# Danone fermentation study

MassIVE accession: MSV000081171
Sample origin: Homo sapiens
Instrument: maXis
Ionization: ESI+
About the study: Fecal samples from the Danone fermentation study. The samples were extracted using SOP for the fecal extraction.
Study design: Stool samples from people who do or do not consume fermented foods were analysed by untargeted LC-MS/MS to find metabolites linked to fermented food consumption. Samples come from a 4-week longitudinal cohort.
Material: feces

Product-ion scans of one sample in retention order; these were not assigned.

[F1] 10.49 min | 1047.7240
[87.0426:49], [117.0913:21], [186.1254:17], [447.2930:36], [737.5149:39], [795.5456:37], [853.5862:18], [1023.7008:21], [1024.2008:26], [1044.2357:67], [1044.7391:61], [1045.2363:162], [1045.7509:137], [1047.7242:999]

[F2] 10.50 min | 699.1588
[87.0427:810], [215.1483:324], [233.1809:350], [247.8317:530], [389.2497:405], [409.2672:328], [445.2724:318], [447.2933:565], [559.5179:530], [560.5252:450], [696.1358:671], [696.4711:999], [696.8040:559], [697.4845:533]

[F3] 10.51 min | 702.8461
[81.0306:568], [87.0426:881], [101.0955:638], [117.0911:917], [175.1310:508], [186.1250:592], [365.1356:999], [409.2705:512], [447.2934:947], [467.3075:627], [621.4189:495], [679.4614:611], [699.4718:743], [699.9758:582]

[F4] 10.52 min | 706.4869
[81.0306:26], [87.0426:28], [117.0900:39], [305.8697:26], [365.1385:119], [438.2879:28], [447.2959:28], [621.4157:31], [679.4635:30], [703.8178:31], [704.1564:37], [704.4900:58], [704.8357:91], [706.4870:999]

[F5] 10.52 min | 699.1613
[87.0439:608], [99.0795:326], [117.0922:743], [175.1328:474], [186.1258:401], [244.1694:356], [273.1877:411], [409.2680:427], [438.2924:393], [467.3056:366], [505.3329:344], [563.3724:334], [696.1331:486], [696.4747:999]

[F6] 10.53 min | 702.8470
[117.0917:999], [175.1342:517], [186.1250:629], [267.1787:849], [305.8720:608], [325.2167:528], [365.1390:806], [389.2527:616], [409.2726:526], [438.7901:517], [505.3336:666], [525.3510:552], [679.4625:621], [699.4758:584]

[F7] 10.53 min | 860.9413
[117.0842:79], [175.1313:103], [554.8729:82], [559.5170:100], [583.9001:99], [795.5508:96], [802.8727:81], [803.2213:245], [803.5569:132], [857.6722:712], [858.6038:123], [858.6661:409], [859.2744:255], [860.9347:999]

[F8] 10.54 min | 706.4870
[87.0432:24], [117.0895:41], [175.1345:32], [215.1441:25], [244.1658:24], [365.1365:97], [366.1415:29], [447.2977:31], [467.3145:30], [621.4193:30], [679.4647:29], [704.5022:71], [704.8351:82], [706.4870:999]

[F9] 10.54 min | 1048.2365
[87.0439:35], [679.4553:25], [737.5018:44], [795.5507:32], [853.5780:25], [969.6741:23], [1024.2050:31], [1044.2289:29], [1044.7362:33], [1045.2527:72], [1045.7491:107], [1046.2538:45], [1046.7100:289], [1048.2340:999]

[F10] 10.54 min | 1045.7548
[87.0435:358], [99.0815:234], [115.0761:160], [117.0919:163], [505.3359:160], [563.3752:161], [621.4174:203], [679.4637:234], [737.5023:219], [795.5406:157], [853.5883:174], [1024.2124:234], [1044.2341:444], [1045.7493:999]

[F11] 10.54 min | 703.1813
[99.0799:643], [117.0909:876], [157.1227:701], [267.1746:713], [365.1369:939], [389.2509:664], [409.2694:643], [447.2938:999], [496.3315:778], [505.3345:739], [525.3509:635], [621.4189:648], [679.4650:683], [699.4838:643]

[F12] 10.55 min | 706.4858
[99.0795:24], [117.0903:27], [267.1772:27], [325.2212:22], [365.1356:76], [389.2492:23], [438.2891:29], [525.3502:23], [563.3810:20], [621.4229:28], [679.4603:39], [704.5001:62], [704.8333:82], [706.4866:999]

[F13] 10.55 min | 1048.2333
[87.0417:18], [117.0908:21], [447.2964:21], [621.4208:16], [679.4600:17], [737.4976:25], [795.5455:21], [1044.2151:20], [1044.7321:31], [1045.2444:111], [1045.7544:93], [1046.2645:92], [1046.7106:231], [1048.2310:999]

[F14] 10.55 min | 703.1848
[99.0798:718], [117.0893:679], [233.1762:616], [305.8736:668], [365.1377:999], [389.2506:822], [409.2697:701], [438.2906:582], [467.3129:603], [496.3315:781], [505.3329:687], [563.3798:734], [621.4207:546], [679.4612:931]

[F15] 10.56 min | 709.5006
[365.1355:92], [366.1385:21], [641.5089:34], [705.8046:59], [706.1520:861], [706.4866:999], [706.8207:751], [707.1558:361], [707.4911:127], [707.8196:45]

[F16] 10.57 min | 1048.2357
[447.2934:21], [563.3788:21], [737.5082:25], [738.5152:19], [795.5492:26], [853.5883:24], [911.6312:21], [1044.2317:20], [1044.7386:24], [1045.2550:91], [1045.7555:94], [1046.2593:75], [1046.7161:153], [1048.2354:999]

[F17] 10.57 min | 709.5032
[365.1367:59], [641.5132:40], [705.8105:48], [706.1518:884], [706.4879:999], [706.8213:705], [707.1570:323], [707.4899:137], [707.8267:58]

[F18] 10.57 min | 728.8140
[87.0434:54], [685.4376:999], [686.4337:402], [687.4412:79], [706.1546:370], [706.4885:638], [706.8215:341], [707.1555:163], [725.1707:131], [725.4941:241], [725.5876:165], [726.0278:65], [726.4767:79], [726.5930:131]

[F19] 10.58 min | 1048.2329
[447.2957:14], [563.3785:19], [621.4145:22], [679.4606:24], [737.5049:22], [795.5432:18], [911.6287:18], [1044.2285:19], [1044.7330:21], [1045.2505:111], [1045.7539:130], [1046.2594:96], [1046.7104:130], [1048.2325:999]

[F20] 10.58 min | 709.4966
[365.1368:54], [705.8075:31], [706.1506:795], [706.4856:999], [706.8191:679], [707.1547:316], [707.4892:124], [707.8233:47]

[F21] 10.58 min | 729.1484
[685.4388:999], [686.4372:418], [687.4474:105], [706.1524:668], [706.4862:639], [706.8209:668], [707.1575:206], [725.4923:234], [725.5943:144], [725.8315:183], [726.1786:104], [726.5897:150], [727.4857:315], [727.5970:164]

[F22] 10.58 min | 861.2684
[175.1384:48], [554.3760:61], [706.4827:56], [802.8896:93], [803.2211:184], [803.5667:56], [803.8937:66], [857.5812:50], [857.6714:275], [858.6132:58], [858.6758:139], [859.2717:85], [859.6180:207], [861.2691:999]

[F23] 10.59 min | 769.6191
[99.0792:60], [101.0710:117], [115.0769:56], [706.4899:64], [706.8146:77], [727.4584:66], [763.1951:68], [765.6595:61], [766.5117:62], [767.5489:92], [767.6066:65], [767.7166:61], [768.0231:140], [769.6191:999]

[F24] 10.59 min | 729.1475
[685.4368:999], [686.4360:631], [687.4428:155], [706.1537:910], [706.4838:823], [706.8201:660], [707.1528:448], [707.4843:128], [725.4997:206], [725.5822:411], [725.8293:191], [726.5903:125], [727.4767:426], [727.5864:137]

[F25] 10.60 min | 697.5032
[81.0300:691], [117.0909:925], [157.1215:609], [175.1313:601], [389.2512:625], [409.2690:907], [409.7678:606], [438.7959:680], [447.2954:815], [467.3053:704], [496.3338:999], [505.3336:967], [679.4571:759], [695.2249:606]

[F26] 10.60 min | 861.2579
[99.0804:40], [583.8955:37], [737.5034:37], [802.8860:160], [803.2288:49], [803.5544:100], [803.8885:45], [804.2288:46], [857.6667:198], [858.6686:75], [859.2753:183], [859.6124:161], [859.6859:63], [861.2642:999]

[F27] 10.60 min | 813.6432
[200.1214:77], [283.2671:59], [284.2726:53], [331.2008:54], [337.1005:59], [529.3400:56], [706.1562:59], [706.8116:77], [792.0276:55], [809.6962:53], [810.5636:95], [811.6104:53], [811.9332:63], [813.6400:999]

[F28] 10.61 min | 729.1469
[685.4345:802], [686.4405:388], [687.4370:145], [706.1517:999], [706.4851:962], [706.8206:563], [707.1506:229], [725.1506:86], [725.4933:269], [725.5883:187], [725.8331:310], [726.1569:183], [726.5914:286], [727.4738:444]

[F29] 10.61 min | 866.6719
[87.0434:77], [430.2852:39], [706.1490:57], [706.8085:65], [754.7272:40], [802.9003:43], [862.2701:148], [862.6000:156], [862.9308:84], [863.5802:105], [863.6676:43], [863.7093:59], [864.5980:89], [866.6736:999]

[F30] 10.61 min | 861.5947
[438.2896:84], [795.5468:62], [803.2147:148], [803.5447:97], [803.8923:68], [851.8219:65], [854.6002:60], [857.6820:201], [858.5568:81], [858.6682:223], [859.2816:217], [859.6146:205], [859.9563:222], [861.6000:999]

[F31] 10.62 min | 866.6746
[226.9559:41], [232.9175:36], [706.1717:34], [861.9359:38], [862.2689:135], [862.6005:48], [862.9456:54], [863.2610:58], [863.5652:189], [863.6931:38], [864.0057:35], [864.5645:93], [864.6586:49], [866.6741:999]

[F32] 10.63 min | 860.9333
[157.1246:97], [505.3431:48], [553.3630:47], [554.8766:59], [641.9457:58], [802.9045:62], [803.2178:72], [803.8926:146], [857.6744:438], [858.5781:49], [858.6814:204], [858.9346:54], [859.2824:226], [860.9329:999]

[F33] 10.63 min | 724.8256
[87.0415:103], [117.0925:80], [215.1416:66], [685.4346:999], [686.4417:423], [687.4308:92], [706.1481:348], [706.4153:64], [706.4792:283], [706.8181:224], [707.1513:75], [721.5092:162], [722.5010:73], [724.8228:386]

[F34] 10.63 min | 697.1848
[99.0793:563], [117.0900:557], [175.1351:494], [186.1236:618], [247.8301:788], [248.1644:465], [267.1779:559], [389.2531:453], [438.2869:999], [447.2993:530], [467.3142:440], [525.3506:532], [525.8486:632], [563.3792:463]

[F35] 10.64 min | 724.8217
[117.0910:74], [337.1052:113], [685.4370:999], [686.4354:681], [687.4424:81], [706.1486:610], [706.4869:526], [706.8192:217], [707.1606:121], [721.4949:203], [721.6026:101], [722.5075:130], [723.1686:163], [724.8230:511]

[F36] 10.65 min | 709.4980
[365.1357:52], [641.5120:47], [642.5126:23], [706.1505:794], [706.4855:999], [706.8206:717], [707.1548:339], [707.4882:137], [707.8240:45]

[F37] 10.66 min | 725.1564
[81.0300:81], [87.0424:172], [117.0915:100], [685.4366:999], [686.4343:405], [687.4457:143], [706.1493:780], [706.4892:469], [706.8211:445], [707.1516:144], [707.4792:90], [722.4750:85], [723.5069:155], [725.1534:785]

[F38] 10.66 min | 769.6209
[101.0727:57], [102.0722:35], [175.0403:44], [284.2686:62], [487.3159:43], [616.5175:36], [641.5036:44], [706.1500:66], [765.6569:66], [765.8535:49], [766.6161:57], [767.2883:44], [767.5198:57], [769.6150:999]

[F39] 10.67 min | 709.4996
[365.1357:45], [641.5135:62], [642.5148:29], [706.1510:854], [706.4860:999], [706.8207:740], [707.1552:317], [707.4890:141], [707.8252:49]

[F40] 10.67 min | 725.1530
[81.0292:61], [157.1045:69], [685.4391:522], [686.4481:197], [687.4489:65], [706.1526:370], [706.4849:303], [706.8209:345], [707.1577:178], [721.4966:79], [722.5749:55], [723.1609:156], [723.4997:133], [725.1577:999]

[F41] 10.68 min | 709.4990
[365.1351:48], [641.5131:85], [642.5172:34], [706.1514:858], [706.4860:999], [706.8206:725], [707.1557:326], [707.4883:131], [707.8220:41]

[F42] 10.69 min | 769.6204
[115.8371:47], [194.9953:47], [283.2729:39], [289.1941:41], [641.5145:64], [642.5051:87], [706.1478:55], [706.8096:42], [765.5010:44], [765.5683:40], [765.6439:44], [766.4955:46], [767.5458:89], [769.6136:999]

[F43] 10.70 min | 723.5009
[87.0424:330], [117.0909:260], [437.2918:94], [679.4518:119], [685.4364:999], [686.4372:183], [706.1501:171], [706.4828:190], [719.5723:107], [720.6367:171], [721.4938:157], [721.5813:117], [721.6351:98], [723.5078:417]

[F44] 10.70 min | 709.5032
[365.1357:88], [641.5073:30], [706.1512:936], [706.4855:999], [706.8195:776], [707.1543:361], [707.4903:149], [707.8243:36]

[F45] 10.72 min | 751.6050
[351.2443:140], [706.1432:95], [706.4713:168], [706.8257:175], [707.4779:105], [725.4988:180], [725.8448:88], [748.4942:242], [748.8506:105], [749.0295:101], [749.5117:396], [749.8043:116], [749.8448:369], [751.6082:999]

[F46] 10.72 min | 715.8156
[81.0299:210], [87.0433:319], [99.0791:200], [115.0745:180], [117.0910:255], [175.1305:210], [203.1272:190], [373.2462:216], [385.2346:180], [431.2720:180], [467.3082:219], [712.4764:361], [713.3548:290], [715.8165:999]

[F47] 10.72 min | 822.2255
[87.0454:114], [417.2468:97], [802.8954:204], [803.2297:116], [803.5537:402], [803.7177:82], [815.9412:89], [818.5805:109], [818.8950:88], [819.0583:84], [819.9009:462], [820.2410:294], [820.5681:274], [822.2249:999]

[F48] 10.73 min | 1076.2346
[87.0424:45], [99.0808:36], [258.1587:29], [301.7109:29], [1025.2141:30], [1047.7260:63], [1048.2206:39], [1048.2518:45], [1048.7264:50], [1052.7019:49], [1073.2604:114], [1073.7592:174], [1074.2715:59], [1076.2328:999]

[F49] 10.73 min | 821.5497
[87.0420:258], [185.1168:89], [337.1148:63], [383.2547:66], [802.8870:258], [803.2151:240], [803.5717:135], [806.2139:64], [818.2460:82], [818.5685:73], [819.5248:81], [819.5983:123], [819.9048:240], [821.5545:999]

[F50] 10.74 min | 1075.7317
[87.0431:201], [203.1269:58], [261.1630:43], [1024.2163:43], [1047.7249:116], [1048.2255:59], [1048.7301:56], [1052.7246:41], [1053.2299:123], [1053.7231:48], [1071.7688:74], [1073.2560:238], [1073.7627:230], [1075.7239:999]

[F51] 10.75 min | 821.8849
[203.1302:77], [229.1438:131], [337.1025:97], [685.4340:102], [751.5714:219], [795.5513:75], [803.2296:279], [803.5624:170], [818.5815:114], [819.2537:79], [819.5759:152], [819.9003:302], [820.2247:322], [821.8892:999]

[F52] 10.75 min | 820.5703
[87.0426:999], [117.0937:376], [371.2486:454], [685.4507:376], [707.1577:389], [751.5750:461], [752.5649:402], [802.8726:486], [803.2238:590], [816.5670:577], [817.1128:357], [817.5453:357], [818.2363:435], [818.5774:700]

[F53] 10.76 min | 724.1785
[87.0430:386], [117.0909:288], [175.1310:253], [283.2650:162], [295.8619:161], [306.2061:162], [337.1126:145], [663.4482:148], [685.4387:999], [686.4445:491], [706.1506:156], [721.5073:273], [722.1767:137], [724.1707:582]

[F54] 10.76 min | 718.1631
[87.0420:260], [99.0818:155], [117.0931:162], [157.1209:197], [244.1642:147], [247.8321:189], [283.2657:313], [364.2488:168], [447.2972:254], [563.3741:162], [715.4815:741], [715.8162:999], [716.1489:531], [716.4946:258]

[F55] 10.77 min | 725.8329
[81.0311:73], [87.0426:50], [117.0899:60], [175.1342:41], [233.1758:38], [685.4379:179], [686.4393:75], [706.4899:69], [706.8215:54], [723.1594:105], [723.4942:129], [723.8430:183], [724.1799:150], [725.8336:999]

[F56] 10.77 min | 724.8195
[81.0285:62], [117.0893:86], [233.1730:68], [389.2524:66], [603.4097:59], [621.4144:98], [685.4338:415], [686.4366:153], [687.4554:74], [706.1521:84], [706.4870:131], [706.8254:98], [723.1741:182], [724.8200:999]

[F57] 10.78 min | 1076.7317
[87.0433:54], [117.0919:34], [203.1261:42], [737.4995:35], [1047.7328:49], [1048.7429:31], [1053.2268:55], [1072.7800:30], [1073.2533:98], [1073.7487:214], [1074.2543:115], [1074.7638:102], [1075.1315:39], [1076.7435:999]

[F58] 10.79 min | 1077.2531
[87.0442:62], [447.2851:30], [1047.7203:33], [1048.2402:34], [1052.6307:36], [1053.2181:48], [1053.7196:55], [1073.2506:90], [1073.7437:160], [1074.2678:184], [1074.7596:118], [1075.2747:74], [1075.7301:750], [1077.2554:999]

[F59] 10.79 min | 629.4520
[177.7855:105], [196.0697:88], [233.0777:834], [234.0807:205], [334.1723:102], [562.9989:94], [583.4140:94], [596.3861:94], [625.9022:114], [626.3520:94], [626.4615:105], [626.5168:100], [627.4326:117], [629.4556:999]

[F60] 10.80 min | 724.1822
[81.0308:444], [87.0429:375], [117.0894:357], [215.1481:234], [273.1851:264], [371.2461:243], [409.2653:355], [505.3335:235], [554.3787:239], [685.4387:999], [686.4397:498], [718.5052:248], [721.4988:518], [724.1756:958]

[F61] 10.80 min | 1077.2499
[200.1233:44], [203.1333:30], [679.4601:41], [737.5070:31], [795.5405:30], [911.6415:35], [1047.7311:35], [1073.2469:47], [1073.7455:107], [1074.2709:169], [1074.7588:114], [1075.2792:96], [1075.7275:624], [1077.2509:999]

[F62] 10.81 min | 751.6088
[683.5179:32], [724.8311:37], [725.0934:37], [725.4948:212], [725.8409:176], [726.1741:236], [726.4978:82], [748.5218:92], [748.8442:34], [749.0281:30], [749.5034:106], [749.8453:176], [750.0192:35], [751.6081:999]

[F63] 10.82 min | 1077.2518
[87.0440:52], [563.3812:26], [679.4509:30], [795.5430:32], [911.6246:33], [1052.7285:53], [1053.2186:44], [1073.2528:39], [1073.7405:87], [1074.2701:130], [1074.7761:103], [1075.2756:102], [1075.7318:368], [1077.2546:999]

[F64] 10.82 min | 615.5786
[87.0433:27], [219.0613:23], [315.1931:26], [337.1053:28], [520.6569:26], [573.3688:33], [601.4852:23], [611.8941:31], [612.3911:54], [612.5831:33], [612.8749:24], [612.9255:38], [613.4211:34], [615.5822:999]

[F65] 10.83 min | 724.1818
[87.0432:367], [117.0899:478], [175.1354:246], [215.1459:270], [305.8725:226], [389.2512:331], [438.2902:230], [447.2925:334], [467.3080:337], [496.3294:237], [685.4356:579], [686.4375:308], [721.5108:254], [724.1808:999]

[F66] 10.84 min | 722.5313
[117.0901:767], [157.1237:611], [175.1317:589], [186.1235:547], [233.1774:689], [244.1651:552], [389.2501:647], [409.7721:569], [438.2853:608], [467.3160:730], [621.4218:552], [679.4633:772], [685.4383:999], [718.1758:540]

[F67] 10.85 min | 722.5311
[99.0779:502], [117.0903:718], [267.1765:525], [409.2685:621], [438.2816:504], [447.2917:999], [467.8111:537], [496.3295:585], [505.3360:709], [554.8703:449], [563.3721:532], [621.4171:638], [679.4681:739], [685.4410:569]

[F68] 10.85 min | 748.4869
[309.2816:142], [676.5884:178], [677.5836:283], [724.8222:110], [725.4977:817], [725.8383:999], [726.1688:646], [726.5068:378], [726.8438:171], [744.5234:112], [744.8423:197], [745.1747:164], [746.6288:109], [748.4852:197]

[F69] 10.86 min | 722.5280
[81.0305:835], [117.0899:939], [286.8584:627], [325.2188:696], [389.2516:739], [447.2915:801], [467.3088:779], [505.3312:734], [525.3529:639], [525.8514:563], [563.3764:691], [621.4189:999], [679.4571:978], [685.4365:908]

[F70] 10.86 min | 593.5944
[249.3044:37], [281.2061:37], [309.3310:85], [310.3099:999], [311.3118:159], [327.3360:155], [328.3437:63], [349.1557:39], [366.1330:47], [535.3326:37], [590.0643:65], [590.4019:47], [590.5245:45], [593.6013:364]

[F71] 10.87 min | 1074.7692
[87.0420:481], [99.0791:400], [117.0892:302], [175.1329:330], [186.1241:162], [505.3322:179], [563.3733:249], [621.4157:182], [679.4607:165], [737.4945:255], [795.5417:428], [969.6819:207], [1073.2505:406], [1074.7844:999]

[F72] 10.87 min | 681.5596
[243.0959:35], [267.1697:28], [337.1038:382], [338.1076:117], [365.1349:999], [366.1387:275], [367.1404:37], [552.3257:27], [607.3873:37], [663.4441:49], [678.4125:49], [679.4209:38], [679.4712:34], [681.5637:385]

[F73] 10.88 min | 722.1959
[81.0312:417], [117.0896:999], [247.8325:435], [273.1879:442], [325.2202:434], [409.2706:431], [438.2870:737], [447.2911:643], [467.3137:626], [496.3304:588], [525.3517:543], [621.4205:477], [679.4583:732], [685.4308:430]

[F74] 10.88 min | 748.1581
[309.2778:97], [676.5887:123], [677.5911:100], [725.4972:746], [725.8340:999], [726.1705:778], [726.5026:461], [726.8306:166], [744.1736:172], [744.4953:466], [744.8407:369], [745.1779:165], [745.5034:172], [746.5323:147]

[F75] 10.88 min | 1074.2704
[87.0447:204], [99.0800:121], [117.0893:110], [331.2264:112], [389.2528:126], [621.4144:199], [679.4662:173], [680.4672:131], [738.4957:125], [795.5390:212], [853.5808:144], [969.6749:125], [1072.3201:130], [1074.2761:999]

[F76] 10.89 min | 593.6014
[282.2812:41], [309.3308:156], [310.2623:45], [310.3120:999], [311.3134:298], [327.3406:195], [328.3422:66], [553.5521:47], [590.0704:49], [590.3447:49], [590.3983:90], [590.7326:56], [591.3813:102], [593.6014:746]

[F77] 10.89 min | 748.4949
[309.2819:183], [615.5896:147], [725.4982:999], [725.8342:929], [726.1697:855], [726.5084:325], [726.8434:170], [744.5024:330], [744.8355:444], [745.1764:513], [745.5112:304], [745.8573:165], [746.5463:147], [748.5023:314]

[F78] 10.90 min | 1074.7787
[87.0425:181], [99.0773:192], [117.0900:309], [175.1375:174], [621.4221:411], [679.4585:398], [737.5134:322], [795.5508:411], [853.5908:375], [854.5840:258], [911.6276:405], [1027.7296:162], [1073.2501:217], [1074.7792:999]

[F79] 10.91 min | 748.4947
[661.4561:66], [725.4957:561], [725.8344:999], [726.1631:526], [726.5074:378], [726.8386:162], [744.5093:255], [744.8411:301], [745.1694:237], [745.5280:88], [745.8362:122], [746.1798:69], [746.5180:70], [748.4958:77]

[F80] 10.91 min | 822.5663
[81.0313:71], [87.0451:94], [117.0901:93], [496.3368:122], [583.3898:63], [640.4265:60], [802.8978:98], [803.2211:107], [803.5564:91], [819.9050:164], [820.2463:95], [820.5794:224], [820.9103:252], [822.5684:999]

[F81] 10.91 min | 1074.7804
[99.0790:239], [175.1341:176], [505.3359:207], [563.3785:231], [679.4626:302], [680.4672:225], [737.4939:156], [795.5489:306], [853.5888:357], [911.6302:245], [969.6714:174], [970.6760:158], [1027.7068:221], [1074.7747:999]

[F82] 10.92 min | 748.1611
[615.5704:60], [725.4939:910], [725.8296:999], [726.1650:539], [726.4974:476], [726.8325:221], [727.1850:64], [744.1661:315], [744.4988:551], [744.8354:513], [745.1727:222], [745.4943:138], [745.8329:112], [746.1771:86]

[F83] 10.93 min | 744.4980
[87.0433:230], [117.0897:64], [232.9050:50], [309.2786:152], [725.4976:752], [725.8297:807], [726.1669:420], [726.4953:246], [726.8314:51], [740.8588:49], [741.5474:77], [742.4988:239], [742.8365:251], [744.4986:999]

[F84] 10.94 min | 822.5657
[371.2393:37], [429.2827:40], [496.3345:43], [612.4005:40], [725.4918:37], [725.8165:37], [802.8893:50], [803.2261:97], [819.8899:60], [820.2297:86], [820.5768:159], [820.9136:105], [821.0604:42], [822.5664:999]

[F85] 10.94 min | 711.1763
[99.0800:243], [215.1623:171], [233.1737:205], [282.2776:162], [313.1952:212], [337.1037:202], [365.1372:999], [366.1375:701], [389.2412:174], [447.2889:264], [707.4774:216], [707.5754:690], [708.5863:514], [709.4934:193]

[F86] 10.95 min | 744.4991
[309.2790:57], [503.3224:71], [725.4956:546], [725.8331:573], [726.1638:567], [726.5020:160], [726.8230:48], [727.2315:55], [740.8359:48], [741.5359:57], [741.8535:55], [742.5099:218], [742.8459:177], [744.5009:999]

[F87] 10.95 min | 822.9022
[186.1219:61], [383.2578:78], [447.2960:64], [615.5731:63], [621.4222:66], [725.5050:76], [725.8362:99], [726.1791:76], [795.5378:70], [820.2311:142], [820.5827:314], [820.9132:189], [821.2449:244], [822.9033:999]

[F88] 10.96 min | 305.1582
[91.0535:43], [113.0580:68], [175.1319:33], [178.9555:28], [182.0072:28], [188.0439:40], [190.0815:21], [213.2394:46], [235.0638:44], [238.9675:28], [243.0853:27], [243.1183:22], [303.1447:41], [305.1567:999]

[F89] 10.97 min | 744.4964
[87.0426:139], [117.0943:62], [324.8828:67], [612.4119:79], [725.4948:678], [725.8284:922], [726.1716:396], [726.5036:226], [726.8230:63], [728.8240:62], [742.5100:470], [742.8439:271], [742.9916:61], [744.4982:999]

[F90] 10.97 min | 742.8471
[87.0423:330], [164.9191:243], [175.1289:166], [287.6903:164], [309.2779:257], [371.2523:161], [725.4963:999], [725.8362:719], [726.4975:212], [739.5067:220], [740.1700:166], [740.4902:195], [741.1826:181], [742.8405:350]

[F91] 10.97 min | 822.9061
[87.0425:65], [380.2504:60], [447.2845:68], [467.3122:93], [505.3329:70], [679.4770:81], [795.5513:67], [819.2645:60], [820.2555:178], [820.5707:331], [820.9161:325], [821.0505:128], [821.2566:195], [822.9062:999]
